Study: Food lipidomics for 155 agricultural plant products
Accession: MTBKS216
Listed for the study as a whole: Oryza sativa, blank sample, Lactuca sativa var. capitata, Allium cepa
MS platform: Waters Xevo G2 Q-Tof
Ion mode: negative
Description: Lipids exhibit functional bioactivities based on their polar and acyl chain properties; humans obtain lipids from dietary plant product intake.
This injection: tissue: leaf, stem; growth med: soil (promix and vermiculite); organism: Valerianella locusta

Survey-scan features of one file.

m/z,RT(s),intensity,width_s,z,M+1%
910.578,305,4.0e2,7,-,-
1011.544,305,3.2e2,4,-,-
696.475,305,2.6e2,6,-,-
959.484,306,5.7e2,4,-,-
671.468,306,5.3e2,12,-,-
910.599,306,5.0e2,5,-,-
986.528,306,3.9e2,5,-,-
673.469,306,2.2e2,4,-,-
855.607,306,2.1e2,6,-,-
695.462,306,8.3e2,6,-,-
144.882,306,5.1e2,8,-,-
828.575,306,4.2e2,5,-,-
1022.490,306,2.8e2,5,-,-
696.307,306,2.0e2,4,-,-
1023.682,308,7.0e2,4,-,-
109.043,308,6.5e2,10,-,-
137.010,308,2.5e2,10,-,-
136.053,308,2.0e2,8,-,-
1013.546,308,2.6e2,5,-,-
995.526,310,5.6e2,9,-,-
1031.556,310,4.6e2,11,-,-
197.807,311,8.4e2,10,-,-
957.533,311,7.0e2,10,-,-
221.844,311,5.4e2,9,-,-
1079.406,313,8.4e2,7,-,-
1038.582,313,2.9e2,10,-,-
992.507,314,8.1e2,9,-,-
199.805,314,7.8e2,12,-,-
195.811,314,7.4e2,18,-,-
134.894,314,5.8e2,8,-,-
931.493,314,5.8e2,10,-,-
255.824,314,4.3e2,8,-,-
1008.541,314,3.8e2,13,-,-
1072.383,314,3.4e2,9,-,-
219.846,315,7.4e2,13,-,-
985.543,315,5.1e2,8,-,-
1020.548,317,4.3e2,13,-,-
1023.580,317,3.8e2,11,-,-
124.050,317,2.9e2,11,-,-
906.676,318,7.1e2,5,1,31
1025.557,318,4.8e2,8,-,-
322.713,318,4.2e2,9,-,-
1032.559,318,3.0e2,9,1,69
1019.560,318,3.0e2,8,-,-
1084.575,318,1.9e2,8,-,-
1012.564,319,6.3e2,8,-,-
942.662,319,2.8e2,5,-,-
856.612,320,5.5e2,6,-,-
1014.554,320,5.2e2,5,-,-
784.580,320,5.0e2,13,-,-
423.419,320,4.4e2,7,-,-
1112.540,320,4.4e2,4,-,-
1047.716,320,4.3e2,4,-,-
257.816,320,3.7e2,5,-,-
1001.554,321,8.1e2,8,-,-
109.041,321,7.6e2,5,-,-
1051.709,321,5.3e2,8,-,-
868.606,321,4.7e2,6,-,-
1036.582,321,4.1e2,6,-,-
848.603,321,2.4e2,9,-,-
194.082,321,2.0e2,7,-,-
752.580,322,5.0e2,3,-,-
876.605,322,4.2e2,3,-,-
724.615,322,3.2e2,6,-,-
912.645,323,7.3e2,5,-,-
863.633,323,4.9e2,5,-,-
830.601,323,4.1e2,10,-,-
901.648,323,2.5e2,6,-,-
693.457,323,2.1e2,12,-,-
936.604,323,5.8e2,8,-,-
981.557,323,5.2e2,7,-,-
951.526,324,4.9e2,5,-,-
888.666,324,4.1e2,4,-,-
875.611,324,3.7e2,3,-,-
755.623,324,3.7e2,6,-,-
841.592,324,2.8e2,7,-,-
800.549,324,2.7e2,9,-,-
671.467,324,7.3e2,13,-,-
187.943,324,3.2e2,5,-,-
824.655,326,8.7e2,5,-,-
857.611,326,5.2e2,12,-,-
869.611,326,4.4e2,7,-,-
669.457,326,2.9e2,14,-,-
726.621,326,2.2e2,5,-,-
842.591,327,6.8e2,5,-,-
887.652,327,5.9e2,8,-,-
795.596,327,3.9e2,7,-,-
101.933,327,3.4e2,12,-,-
727.634,327,2.8e2,7,-,-
696.482,327,2.6e2,13,-,-
1052.715,328,8.4e2,8,-,-
672.477,328,2.9e2,15,-,-
868.624,329,5.2e2,10,-,-
144.883,329,3.7e2,5,-,-
1072.730,329,1.9e2,5,-,-
1384.967,330,6.8e2,4,-,-
856.601,330,5.8e2,7,-,-
800.608,331,7.6e2,9,-,-
1081.415,331,4.4e2,11,-,-
1079.413,331,3.4e2,5,-,-
